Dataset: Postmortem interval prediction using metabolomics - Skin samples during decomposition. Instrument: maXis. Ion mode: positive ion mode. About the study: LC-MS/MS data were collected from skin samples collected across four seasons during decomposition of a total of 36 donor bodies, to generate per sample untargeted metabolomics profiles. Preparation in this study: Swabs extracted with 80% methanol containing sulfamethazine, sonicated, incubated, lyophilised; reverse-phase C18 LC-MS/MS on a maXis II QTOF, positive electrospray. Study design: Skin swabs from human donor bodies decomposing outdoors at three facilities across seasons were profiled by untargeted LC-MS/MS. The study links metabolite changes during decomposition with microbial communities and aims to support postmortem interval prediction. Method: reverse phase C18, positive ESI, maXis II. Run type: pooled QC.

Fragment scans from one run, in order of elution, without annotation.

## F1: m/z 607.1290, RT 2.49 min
strong (>30%): 337.107
medium (5-30%): 338.113 365.134 366.145 339.111 338.080
weak (<5%): 337.000 237.086 271.033 267.167 249.057 399.085 481.139 315.796 365.029 340.019 336.198 261.099 399.748 121.108 530.249 441.012 265.110

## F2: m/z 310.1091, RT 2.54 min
strong (>30%): 310.109
medium (5-30%): 238.087 282.076 210.084 239.091 238.122 210.016 274.979 282.943 195.091 236.072 186.100 243.029
weak (<5%): 182.058 253.020 283.005 283.741 294.226

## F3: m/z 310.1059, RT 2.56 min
strong (>30%): 310.109
medium (5-30%): 238.085 282.082 210.094 210.058 283.073 291.129 233.073 235.193 194.052
weak (<5%): 175.112 182.078 231.001 308.178 182.052 211.061 264.238 235.056 158.898 199.067 289.149

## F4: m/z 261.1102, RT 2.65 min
strong (>30%): 97.069 233.033 254.926 253.032 258.708

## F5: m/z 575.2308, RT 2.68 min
strong (>30%): 365.134 337.107 366.143
medium (5-30%): 261.112 233.066 367.131 541.143 371.071 261.078
weak (<5%): 338.105 365.665 235.070 339.241 541.172 299.115 365.030 234.076 208.788 262.112 572.363 262.087 337.202 572.299 365.056 340.236 396.980 358.227 535.254

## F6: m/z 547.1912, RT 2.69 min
strong (>30%): 337.103
medium (5-30%): 338.107 233.081 339.119

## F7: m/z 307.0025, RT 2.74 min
strong (>30%): 156.017 286.058 282.048 289.151 305.237 305.207 289.266 305.134 195.145 224.042

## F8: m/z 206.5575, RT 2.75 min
strong (>30%): 105.033
medium (5-30%): 190.106 204.058

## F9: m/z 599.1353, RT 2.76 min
strong (>30%): 285.022
medium (5-30%): 287.021 156.011 286.019
weak (<5%): 286.973 289.023 337.115

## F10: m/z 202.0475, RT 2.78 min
strong (>30%): 157.111 178.989 164.012 163.024 151.021
medium (5-30%): 186.120 151.045

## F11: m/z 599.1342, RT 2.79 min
strong (>30%): 285.020
medium (5-30%): 287.023 283.144 337.110 288.022 563.163 365.128 157.026 383.178 429.998 222.885 410.057 160.997 286.023 293.087 257.002 409.028 552.187 561.350 179.010 599.131 366.145 493.112 561.053 317.094 563.930 407.057 155.999

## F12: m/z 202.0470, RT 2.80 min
strong (>30%): 202.048
medium (5-30%): 178.968 183.144 165.099 156.013
weak (<5%): 189.794

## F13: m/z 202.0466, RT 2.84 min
strong (>30%): 202.049
medium (5-30%): 137.095 86.043 183.045 183.109

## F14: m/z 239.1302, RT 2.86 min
strong (>30%): 163.076
medium (5-30%): 239.132 196.143 223.029 199.038 97.071 95.071 117.086 164.081 217.009 105.028
weak (<5%): 209.181 207.023

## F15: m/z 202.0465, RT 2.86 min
strong (>30%): 202.047
medium (5-30%): 179.166 162.041

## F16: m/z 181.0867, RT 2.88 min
strong (>30%): 181.083
medium (5-30%): 159.979 135.078 97.956 163.113 177.980 118.947 141.954 159.962 142.966 165.094 143.813

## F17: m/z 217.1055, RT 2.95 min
strong (>30%): 217.106 105.035 215.018 204.051
medium (5-30%): 105.015 195.049 161.000 160.981 199.079 207.046 106.039 155.092

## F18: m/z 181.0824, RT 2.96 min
strong (>30%): 159.970 163.119 95.087 111.118 113.940

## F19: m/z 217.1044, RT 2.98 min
strong (>30%): 105.033
medium (5-30%): 195.043 177.094 199.043 178.996 171.013 199.140 215.006 215.037 197.019

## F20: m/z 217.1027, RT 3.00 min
strong (>30%): 105.036 215.022 197.006
medium (5-30%): 178.979 155.002 106.020 131.978 211.211

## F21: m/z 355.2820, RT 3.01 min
strong (>30%): 355.283
medium (5-30%): 303.133 241.077 192.775 171.111 289.105 301.216 295.058 319.177 339.288 327.162 247.096 353.046 353.262 234.068

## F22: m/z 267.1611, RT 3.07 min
strong (>30%): 245.035 220.145 121.102 151.122 185.132 239.135 263.058 139.144 249.110

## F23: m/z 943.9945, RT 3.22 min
strong (>30%): 410.091 902.014 233.072 371.117 312.987 337.110 450.003 885.952 564.926 664.181 584.912 661.503 613.267 627.203 767.328 521.305 507.148 111.134
medium (5-30%): 612.750 930.839

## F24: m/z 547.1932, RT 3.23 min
strong (>30%): 337.106
medium (5-30%): 338.109 233.081
weak (<5%): 339.120 233.046 234.074 365.141 339.086

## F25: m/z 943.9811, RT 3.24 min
strong (>30%): 630.045 337.104 624.998 527.041 183.092 315.027 681.005 571.236 665.386 626.872 501.215 659.758 389.004 467.205 634.348 294.914 724.105 903.004 924.189 663.371 631.352 555.078 663.413 389.034
medium (5-30%): 789.918 482.690

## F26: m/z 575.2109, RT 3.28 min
strong (>30%): 365.137 337.108 261.108
medium (5-30%): 366.142 338.109 337.066 365.064 337.018 233.067 367.144 338.030 262.100
weak (<5%): 263.155 311.195 381.038 338.059 453.283 381.186 365.034 573.271 339.116 377.003 441.186 262.063 364.109 304.904 366.029 265.109

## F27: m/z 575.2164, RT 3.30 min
strong (>30%): 365.138 337.105
medium (5-30%): 366.105 261.105 366.138 338.098 233.079 337.061 262.125 367.142 368.148 291.734
weak (<5%): 541.144 417.915 93.069 542.192 203.053 532.838 234.098 184.081 337.166 295.088 518.998 261.020 541.198 337.242 488.347 344.963

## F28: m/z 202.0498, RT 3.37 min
strong (>30%): 202.046
medium (5-30%): 200.104 134.978 178.965
weak (<5%): 183.111

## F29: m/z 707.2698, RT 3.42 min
strong (>30%): 365.137 366.135
medium (5-30%): 355.034 365.074 366.099 337.103
weak (<5%): 356.049 247.095 364.192 445.234 198.016 355.959 368.654 160.990 367.105 407.043 333.058 366.064 391.003 432.070 537.137 338.098 354.968 365.019 454.272 405.017 435.230 623.117

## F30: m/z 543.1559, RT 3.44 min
strong (>30%): 333.063
medium (5-30%): 233.076 337.094 334.069 233.037 234.051 480.459 335.049 337.026 521.488 349.031
weak (<5%): 321.925 498.475 341.945 285.052 355.048 365.123 507.112 518.964 330.946 507.511 336.991 357.015 413.916 164.979 352.065 332.955 410.154
